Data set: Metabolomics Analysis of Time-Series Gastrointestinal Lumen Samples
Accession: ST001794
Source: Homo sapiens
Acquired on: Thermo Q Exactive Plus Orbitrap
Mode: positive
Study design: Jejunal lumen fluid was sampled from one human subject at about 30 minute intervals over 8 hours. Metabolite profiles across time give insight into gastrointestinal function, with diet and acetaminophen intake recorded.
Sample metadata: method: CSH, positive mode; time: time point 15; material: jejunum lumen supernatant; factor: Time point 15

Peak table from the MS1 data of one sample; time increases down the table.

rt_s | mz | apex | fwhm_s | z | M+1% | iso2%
393 | 1260.0386 | 1.9e5 | 3 | - | - | -
393 | 708.5148 | 1.6e5 | 4 | - | - | -
394 | 135.1021 | 6.3e5 | 22 | - | - | -
394 | 709.5005 | 1.9e5 | 4 | 1 | 48 | -
394 | 213.2283 | 1.5e5 | 3 | - | - | -
394 | 692.6218 | 1.4e5 | 3 | 1 | 71 | -
394 | 339.2909 | 1.2e5 | 4 | - | - | -
394 | 720.6529 | 4.8e5 | 5 | 1 | 38 | 8
394 | 601.5213 | 4.5e5 | 5 | 1 | 43 | -
394 | 706.6372 | 3.4e5 | 5 | 1 | 48 | -
394 | 644.5239 | 2.0e5 | 4 | - | - | -
394 | 1261.0417 | 1.4e5 | 4 | 1 | 69 | -
394 | 337.2752 | 1.3e5 | 2 | - | - | -
395 | 139.1235 | 7.3e5 | 43 | - | - | -
395 | 1031.7934 | 2.0e5 | 5 | - | - | -
395 | 619.5309 | 1.5e5 | 4 | 1 | 31 | -
395 | 416.3753 | 1.4e5 | 5 | - | - | -
395 | 318.2418 | 2.4e5 | 46 | - | - | -
395 | 214.1130 | 2.1e5 | 18 | - | - | -
395 | 632.5617 | 1.5e5 | 6 | 1 | 36 | -
396 | 214.0347 | 7.1e5 | 7 | - | - | -
396 | 142.0044 | 3.9e5 | 15 | - | - | -
396 | 808.6311 | 1.9e5 | 3 | 1 | 50 | -
396 | 211.1945 | 1.6e5 | 26 | - | - | -
396 | 610.5796 | 1.5e5 | 4 | - | - | -
396 | 281.2681 | 1.2e5 | 2 | - | - | -
396 | 214.9542 | 1.5e5 | 5 | - | - | -
396 | 159.0272 | 1.4e5 | 5 | - | - | -
396 | 213.2322 | 1.4e5 | 4 | - | - | -
397 | 214.0612 | 1.3e5 | 4 | - | - | -
397 | 844.6907 | 2.3e5 | 4 | - | - | -
398 | 214.1463 | 6.8e5 | 14 | - | - | -
398 | 198.1968 | 1.5e5 | 7 | - | - | -
398 | 215.1059 | 1.2e5 | 3 | - | - | -
398 | 866.6735 | 3.4e5 | 5 | 1 | 49 | 16
398 | 213.2280 | 1.5e5 | 4 | - | - | -
398 | 653.6775 | 1.4e5 | 4 | - | - | -
399 | 565.5692 | 7.6e5 | 4 | 1 | 38 | 12
399 | 214.1504 | 5.6e5 | 3 | - | - | -
399 | 818.6757 | 4.6e5 | 5 | 1 | 56 | -
399 | 610.6274 | 3.5e5 | 5 | 1 | 42 | -
399 | 666.6903 | 2.6e5 | 5 | 1 | 52 | -
399 | 198.1786 | 2.3e5 | 4 | - | - | -
399 | 214.9582 | 1.5e5 | 5 | - | - | -
399 | 214.0645 | 1.5e5 | 5 | - | - | -
399 | 852.6567 | 1.4e5 | 5 | 1 | 60 | -
399 | 845.6941 | 1.2e5 | 4 | - | - | -
399 | 196.1811 | 1.6e5 | 10 | - | - | -
400 | 652.6745 | 3.1e5 | 4 | - | - | -
400 | 587.5511 | 2.8e5 | 5 | 1 | 38 | -
400 | 214.0311 | 6.2e5 | 10 | - | - | -
401 | 196.1599 | 1.8e5 | 32 | - | - | -
401 | 926.0438 | 1.7e5 | 4 | 2 | 91 | -
401 | 948.0253 | 1.4e5 | 5 | 2 | 108 | -
401 | 937.5356 | 1.3e5 | 3 | - | - | -
402 | 196.1622 | 1.6e5 | 24 | - | - | -
403 | 667.5302 | 1.6e5 | 3 | 1 | 25 | -
403 | 530.8628 | 1.2e5 | 10 | - | - | -
403 | 803.5461 | 2.5e5 | 12 | 1 | 60 | -
404 | 220.9352 | 3.0e5 | 111 | - | - | -
404 | 415.2741 | 2.4e5 | 46 | - | - | -
404 | 499.4530 | 2.9e5 | 5 | 1 | 47 | -
404 | 252.0468 | 1.4e5 | 8 | - | - | -
404 | 237.0772 | 1.2e5 | 5 | - | - | -
405 | 214.0302 | 5.3e5 | 6 | - | - | -
405 | 214.9577 | 1.6e5 | 8 | - | - | -
405 | 213.2285 | 1.5e5 | 8 | - | - | -
405 | 173.0792 | 1.3e5 | 4 | - | - | -
405 | 629.5143 | 2.2e5 | 4 | - | - | -
406 | 135.1021 | 5.7e5 | 24 | - | - | -
406 | 214.0372 | 2.7e5 | 6 | - | - | -
406 | 429.2419 | 7.8e5 | 18 | 1 | 24 | -
406 | 139.1235 | 7.5e5 | 34 | - | - | -
406 | 679.4341 | 1.8e5 | 4 | - | - | -
406 | 724.4908 | 1.3e5 | 4 | - | - | -
407 | 824.6622 | 2.6e5 | 4 | 1 | 64 | 17
407 | 214.0678 | 2.4e5 | 8 | - | - | -
407 | 217.1056 | 2.1e5 | 9 | - | - | -
407 | 802.6794 | 2.0e5 | 2 | 1 | 39 | -
407 | 972.7391 | 1.8e5 | 1 | - | - | -
407 | 258.1509 | 1.3e5 | 19 | - | - | -
407 | 142.0043 | 3.4e5 | 3 | - | - | -
407 | 294.2440 | 1.3e5 | 12 | - | - | -
408 | 131.1634 | 7.2e5 | 3 | - | - | -
408 | 534.8746 | 1.8e5 | 9 | - | - | -
409 | 749.6264 | 5.9e5 | 4 | 1 | 67 | -
409 | 812.6959 | 5.5e5 | 4 | 1 | 53 | 17
409 | 784.6635 | 3.8e5 | 5 | 1 | 75 | 23
409 | 788.6113 | 2.0e5 | 4 | - | - | -
409 | 239.2256 | 2.0e5 | 21 | - | - | -
409 | 214.0646 | 1.6e5 | 5 | - | - | -
409 | 498.9030 | 1.4e5 | 14 | - | - | -
411 | 142.0043 | 3.7e5 | 6 | - | - | -
411 | 598.8505 | 1.6e5 | 15 | - | - | -
411 | 346.8823 | 1.2e5 | 15 | - | - | -
412 | 530.8627 | 1.4e5 | 4 | - | - | -
412 | 750.5614 | 1.4e5 | 4 | - | - | -
413 | 590.5534 | 2.1e5 | 5 | - | - | -
413 | 278.8945 | 1.6e5 | 14 | - | - | -
413 | 315.2114 | 1.6e5 | 21 | - | - | -
